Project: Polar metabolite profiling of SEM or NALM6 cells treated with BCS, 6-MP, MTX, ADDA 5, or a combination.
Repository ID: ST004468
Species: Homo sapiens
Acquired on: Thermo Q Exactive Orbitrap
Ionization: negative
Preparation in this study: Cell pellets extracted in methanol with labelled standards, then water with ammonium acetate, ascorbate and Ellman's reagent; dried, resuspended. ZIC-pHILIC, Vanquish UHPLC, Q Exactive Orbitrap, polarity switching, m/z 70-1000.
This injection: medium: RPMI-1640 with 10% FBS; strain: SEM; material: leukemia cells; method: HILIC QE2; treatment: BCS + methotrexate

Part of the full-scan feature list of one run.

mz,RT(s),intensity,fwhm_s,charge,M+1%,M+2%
531.116,454,3.1e5,15,1,25,-
214.037,454,2.8e5,20,-,-,-
406.068,454,2.7e5,17,-,-,-
297.047,454,2.1e5,7,-,-,-
453.089,456,2.6e5,13,-,-,-
408.069,456,1.6e5,11,-,-,-
158.047,456,3.6e5,61,-,-,-
189.022,456,2.5e5,16,-,-,-
81.046,456,1.7e5,15,-,-,-
426.080,456,1.6e5,18,-,-,-
118.016,457,1.1e6,45,-,-,-
374.078,457,6.3e5,14,-,-,-
187.074,457,3.8e5,16,-,-,-
253.003,457,2.5e5,12,-,-,-
131.017,457,2.2e5,18,-,-,-
320.043,459,1.3e6,19,-,-,-
212.076,459,1.3e6,152,-,-,-
319.047,459,4.0e5,22,-,-,-
115.042,459,1.9e5,41,-,-,-
164.058,459,1.5e5,6,-,-,-
407.064,460,1.1e6,19,-,-,-
323.043,460,7.5e5,22,-,-,-
233.048,460,6.6e5,19,-,-,-
376.078,460,3.7e5,13,-,-,-
322.047,460,2.6e5,18,-,-,-
476.086,461,5.0e5,22,-,-,-
261.043,461,1.8e5,23,-,-,-
479.085,462,4.5e5,22,-,-,-
428.078,462,3.9e5,26,-,-,-
151.998,462,2.4e5,9,-,-,-
474.087,462,1.6e5,16,-,-,-
183.031,463,5.1e5,48,-,-,-
549.987,463,2.7e5,18,1,16,-
575.107,463,2.5e5,16,1,39,-
199.037,463,2.1e5,26,-,-,-
353.993,463,2.0e5,18,-,-,-
418.068,463,1.7e5,14,-,-,-
156.014,463,1.5e5,51,-,-,-
170.995,463,1.5e5,13,-,-,-
244.055,463,1.5e5,31,-,-,-
276.987,465,2.1e6,3,-,-,-
260.993,465,1.5e6,3,-,-,-
586.993,465,1.0e6,3,1,22,-
110.992,465,9.5e5,6,-,-,-
228.013,465,9.3e5,3,-,-,-
273.976,465,7.7e5,4,-,-,-
303.974,465,7.0e5,4,-,-,-
275.979,465,6.1e5,4,-,-,-
332.063,465,4.6e5,3,-,-,-
269.039,465,2.6e5,7,-,-,-
394.758,465,2.4e5,7,-,-,-
276.017,465,2.3e5,3,-,-,-
187.026,465,1.7e5,21,-,-,-
416.948,465,1.7e5,4,-,-,-
146.047,465,1.6e5,10,-,-,-
168.031,465,1.5e5,53,-,-,-
286.057,466,5.1e5,21,-,-,-
375.058,466,1.8e5,16,-,-,-
243.051,466,1.1e6,38,-,-,-
304.049,466,6.0e5,19,-,-,-
419.065,466,5.3e5,15,-,-,-
225.041,466,2.2e5,22,-,-,-
128.000,466,1.9e5,59,-,-,-
317.033,466,1.5e5,21,-,-,-
291.008,468,3.1e5,22,-,-,-
398.058,468,3.1e5,29,-,-,-
347.043,468,1.6e5,31,-,-,-
182.996,468,1.5e5,25,-,-,-
233.031,469,1.4e6,21,-,-,-
503.085,469,1.5e5,19,-,-,-
259.046,469,1.2e6,26,1,12,-
162.042,469,1.1e6,56,-,-,-
234.062,469,6.2e5,28,-,-,-
229.036,469,3.4e5,22,-,-,-
157.015,469,2.0e5,26,-,-,-
486.111,470,2.9e5,13,1,12,-
505.065,471,4.4e5,19,1,18,-
151.998,471,3.3e5,12,-,-,-
401.058,471,3.3e5,31,-,-,-
408.047,471,2.9e5,19,-,-,-
249.044,471,2.3e5,22,-,-,-
224.003,471,2.2e5,11,-,-,-
425.058,471,2.1e5,21,-,-,-
216.052,471,2.0e5,38,-,-,-
303.052,471,1.9e5,21,-,-,-
228.052,471,1.8e5,29,-,-,-
494.097,471,1.7e5,13,-,-,-
154.024,471,1.6e5,12,-,-,-
294.083,472,6.2e5,19,-,-,-
504.082,472,3.0e5,18,-,-,-
364.052,472,2.7e5,24,-,-,-
94.981,472,2.2e6,64,-,-,-
272.089,472,1.5e6,34,-,-,-
131.019,472,1.3e6,35,-,-,-
390.049,472,1.1e6,21,1,14,-
406.044,472,8.5e5,31,-,-,-
409.044,472,8.4e5,25,1,15,-
381.079,472,4.7e5,23,-,-,-
110.026,472,3.6e5,94,-,-,-
790.942,472,2.5e5,6,-,-,-
523.075,472,2.4e5,22,-,-,-
492.083,472,1.9e5,22,-,-,-
124.024,472,1.8e5,9,-,-,-
403.061,473,1.3e6,24,-,-,-
201.042,473,1.2e6,66,-,-,-
262.057,473,7.3e5,27,-,-,-
189.053,473,7.3e5,51,-,-,-
168.014,473,6.3e5,63,-,-,-
183.042,473,5.0e5,24,-,-,-
324.066,473,4.5e5,26,-,-,-
485.127,473,3.7e5,14,1,18,-
251.998,473,2.1e5,15,-,-,-
130.011,473,2.0e5,10,-,-,-
137.026,473,1.6e5,44,-,-,-
377.073,475,4.4e5,18,1,16,-
290.052,475,1.6e5,25,-,-,-
191.040,475,1.4e6,37,1,19,-
330.047,475,1.3e6,25,1,31,7
192.052,475,1.1e6,23,-,-,-
305.052,475,7.8e5,29,-,-,-
382.063,475,4.8e5,20,1,16,-
408.060,475,4.8e5,16,1,8,-
389.054,475,3.2e5,22,-,-,-
422.004,475,2.5e5,21,-,-,-
405.048,475,2.3e5,28,-,-,-
165.020,475,2.0e5,44,-,-,-
273.092,475,1.9e5,26,-,-,-
82.030,475,1.7e5,34,-,-,-
403.033,476,1.6e5,18,-,-,-
200.105,476,5.7e5,34,-,-,-
357.095,476,3.6e5,22,-,-,-
404.065,476,2.9e5,19,-,-,-
325.998,476,2.9e5,14,-,-,-
405.060,476,2.8e5,16,-,-,-
132.020,476,2.7e5,32,-,-,-
132.032,476,2.4e5,32,-,-,-
232.047,476,2.3e5,26,-,-,-
424.054,478,3.0e5,19,-,-,-
130.024,478,4.6e5,7,-,-,-
427.054,478,2.6e5,16,-,-,-
189.005,478,1.8e5,23,-,-,-
449.075,478,1.8e5,31,-,-,-
171.042,478,1.8e5,22,-,-,-
431.077,479,5.0e5,28,-,-,-
164.058,479,2.5e5,15,-,-,-
91.022,479,2.4e5,59,-,-,-
185.988,479,2.4e5,63,-,-,-
219.176,479,2.3e5,59,-,-,-
130.011,479,2.1e5,10,-,-,-
215.057,479,1.7e5,29,-,-,-
336.074,481,4.3e5,9,1,15,-
350.073,481,2.7e5,22,1,16,-
364.069,481,2.6e5,11,-,-,-
131.036,481,1.9e5,37,-,-,-
171.140,481,1.8e5,61,-,-,-
129.094,481,1.5e5,13,-,-,-
277.037,482,1.3e6,16,-,-,-
378.049,482,1.3e6,15,-,-,-
477.070,482,5.1e5,15,-,-,-
433.080,482,5.1e5,14,-,-,-
155.036,482,2.4e5,69,-,-,-
379.033,482,1.7e5,18,-,-,-
364.041,483,6.5e5,15,1,21,-
377.053,483,3.9e5,16,-,-,-
375.038,483,3.6e5,14,-,-,-
270.008,483,2.9e5,13,-,-,-
421.080,483,1.9e5,15,-,-,-
86.025,484,7.9e5,41,-,-,-
183.079,484,4.3e5,25,-,-,-
464.073,484,2.4e5,12,-,-,-
145.063,484,1.9e5,9,-,-,-
432.082,484,1.9e5,19,-,-,-
476.072,484,1.9e5,9,-,-,-
362.054,485,1.7e6,13,1,13,-
255.063,485,1.2e6,11,1,11,-
80.965,485,7.4e5,60,-,-,-
380.065,485,6.2e5,16,1,13,-
523.132,485,4.4e5,11,1,29,-
361.058,485,4.2e5,14,-,-,-
151.998,485,2.8e5,10,-,-,-
189.022,485,2.2e5,15,-,-,-
411.050,485,1.6e5,16,-,-,-
465.070,486,6.5e5,15,1,18,-
247.094,486,2.9e5,9,-,-,-
318.064,486,2.0e5,15,-,-,-
495.081,486,1.7e5,15,-,-,-
563.950,486,1.7e5,21,-,-,-
123.058,487,2.3e6,12,1,6,-
362.042,487,1.5e6,16,-,-,-
380.052,487,7.6e5,14,-,-,-
121.042,487,6.4e5,20,-,-,-
455.041,487,5.3e5,22,1,22,-
276.041,487,3.8e5,16,1,23,-
170.047,487,3.3e5,70,-,-,-
397.008,487,3.2e5,18,-,-,-
111.021,487,3.0e5,21,-,-,-
808.123,487,2.5e5,12,-,-,-
379.053,487,2.3e5,11,-,-,-
379.068,487,2.1e5,15,-,-,-
185.113,487,1.9e5,53,-,-,-
